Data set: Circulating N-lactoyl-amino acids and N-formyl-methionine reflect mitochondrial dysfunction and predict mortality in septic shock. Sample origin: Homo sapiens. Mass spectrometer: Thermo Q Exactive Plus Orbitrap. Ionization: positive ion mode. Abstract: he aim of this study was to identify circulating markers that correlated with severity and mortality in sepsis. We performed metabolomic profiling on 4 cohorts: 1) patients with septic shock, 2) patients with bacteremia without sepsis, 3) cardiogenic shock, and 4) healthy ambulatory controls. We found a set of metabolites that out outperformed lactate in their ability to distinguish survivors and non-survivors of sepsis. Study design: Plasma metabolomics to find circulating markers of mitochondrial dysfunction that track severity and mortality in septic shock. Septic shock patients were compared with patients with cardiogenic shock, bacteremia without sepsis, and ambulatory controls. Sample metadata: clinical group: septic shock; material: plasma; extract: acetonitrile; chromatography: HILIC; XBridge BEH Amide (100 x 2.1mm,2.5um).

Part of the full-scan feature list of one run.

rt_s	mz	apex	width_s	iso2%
109	403.361	4.4e6	6	-
110	100.076	1.6e7	8	-
111	381.367	6.4e6	8	3
113	245.070	2.4e7	13	4
113	338.052	4.4e6	13	13
114	86.060	6.2e6	11	-
115	143.081	1.3e6	4	-
116	207.059	1.5e6	17	5
117	123.055	2.0e6	11	-
119	175.087	2.5e6	13	-
120	388.254	2.7e6	15	3
120	432.280	2.2e6	17	-
120	344.228	1.9e6	14	2
120	476.306	1.8e6	18	5
121	143.082	7.2e6	12	-
124	185.128	1.6e7	13	-
126	243.055	2.0e6	40	-
132	372.201	5.6e6	27	3
133	428.069	3.6e6	20	8
133	522.355	2.1e6	25	-
133	169.097	1.7e6	12	-
134	524.371	2.0e6	26	5
137	153.066	1.8e7	15	-
137	177.127	8.6e6	23	1
139	393.152	9.7e6	19	3
139	496.340	9.1e6	23	4
139	371.170	3.4e6	23	-
139	130.086	3.3e6	12	-
139	520.339	2.8e6	26	-
139	353.159	1.8e6	23	-
140	241.093	4.0e6	12	-
140	316.248	3.2e6	28	-
140	183.113	1.9e6	12	-
140	409.126	1.9e6	23	-
140	136.039	1.4e6	11	-
143	388.196	6.8e6	19	3
143	160.097	1.7e6	12	-
148	314.232	5.1e6	28	-
156	121.072	2.2e6	11	-
162	374.196	1.3e6	18	3
169	310.201	3.3e6	23	-
170	291.236	1.6e7	21	-
170	288.217	4.5e6	21	-
172	105.034	2.9e6	4	-
174	190.050	2.0e6	24	-
174	115.050	1.6e6	10	-
176	180.065	5.5e6	22	-
176	105.034	4.5e6	11	-
178	193.122	1.5e6	20	-
179	409.147	3.7e6	16	3
180	154.061	2.3e6	10	-
180	286.103	1.8e6	11	1
181	308.085	2.3e6	12	1
181	202.180	2.2e6	8	-
181	151.061	2.2e6	12	-
181	137.071	1.8e6	27	-
181	305.086	1.7e6	12	-
188	286.201	7.7e6	14	1
188	105.034	4.0e6	8	-
190	247.144	4.9e6	11	1
193	464.253	4.3e7	6	-
193	136.048	6.5e6	9	4
193	114.106	2.0e6	8	-
194	114.062	9.5e6	9	-
194	249.107	3.2e6	8	-
194	114.061	2.3e6	9	-
195	228.122	5.1e6	10	-
195	114.025	2.7e6	6	-
195	112.051	2.5e6	13	-
195	114.080	2.3e6	6	-
195	332.243	1.6e6	13	-
195	172.119	1.5e6	12	-
195	114.054	1.4e6	6	-
197	227.125	2.3e8	10	-
197	115.063	1.5e7	12	-
198	114.066	1.4e9	12	-
198	115.069	6.3e7	13	-
198	339.141	1.5e7	10	2
198	226.082	6.6e6	13	-
202	166.072	4.6e6	11	-
206	430.222	7.1e6	8	4
206	260.186	6.2e6	10	1
206	247.092	3.9e6	7	2
206	115.050	3.3e6	7	-
208	530.275	3.2e6	9	7
208	271.092	1.8e6	9	-
211	163.042	1.2e6	4	-
213	163.042	1.8e6	6	5
215	181.053	1.1e7	9	5
216	112.051	2.8e6	7	-
218	404.192	6.6e6	7	3
218	432.311	4.7e6	6	4
218	245.150	3.6e6	6	-
218	547.305	1.6e6	6	-
218	259.104	1.4e6	9	-
219	243.134	4.3e6	6	-
219	711.070	4.2e6	25	-
219	414.300	3.7e6	7	4
219	338.050	3.2e6	20	-
219	446.054	1.8e6	20	-
